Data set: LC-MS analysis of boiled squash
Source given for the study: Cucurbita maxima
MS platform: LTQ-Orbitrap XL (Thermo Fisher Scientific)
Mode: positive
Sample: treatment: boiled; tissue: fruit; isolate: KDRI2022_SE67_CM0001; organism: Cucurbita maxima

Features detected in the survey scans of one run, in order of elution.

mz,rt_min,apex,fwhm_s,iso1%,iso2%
143.040,18.07,6.2e4,111,-,-
524.176,18.10,7.8e4,9,-,-
369.166,18.10,7.1e4,9,-,-
427.157,18.13,2.5e5,7,17,-
365.196,18.13,1.1e5,9,-,-
219.101,18.13,9.4e4,7,-,-
562.286,18.13,8.4e4,12,30,-
702.297,18.13,7.4e4,9,37,-
707.297,18.13,6.2e4,9,-,-
674.302,18.16,5.5e5,9,33,6
295.129,18.16,4.0e5,7,14,-
313.143,18.16,3.4e5,7,17,-
495.222,18.16,2.7e5,7,20,-
657.275,18.16,2.3e5,7,35,-
372.180,18.16,2.1e5,7,22,-
331.154,18.16,2.0e5,7,17,-
325.092,18.16,1.6e5,9,15,-
379.139,18.16,9.6e4,7,-,-
679.257,18.16,9.0e4,7,34,-
511.217,18.16,8.4e4,7,-,-
702.333,18.16,6.5e4,7,-,-
295.139,18.18,3.0e5,7,12,-
235.184,18.18,2.5e5,14,-,-
399.165,18.18,2.4e5,9,21,-
340.196,18.18,1.8e5,9,16,-
317.120,18.18,1.4e5,9,-,-
237.112,18.18,1.1e5,10,-,-
163.060,18.18,8.5e4,12,-,-
319.097,18.18,7.8e4,7,-,-
724.296,18.18,7.2e4,7,-,-
548.306,18.21,4.4e5,9,30,-
333.206,18.21,2.2e5,9,-,-
434.202,18.21,1.8e5,9,17,-
439.157,18.21,1.2e5,9,-,-
383.206,18.21,1.1e5,10,20,-
553.262,18.21,9.2e4,9,20,-
225.148,18.24,1.9e5,9,18,-
349.201,18.27,1.1e5,9,-,-
291.156,18.27,1.0e5,9,-,-
564.301,18.27,8.6e4,7,-,-
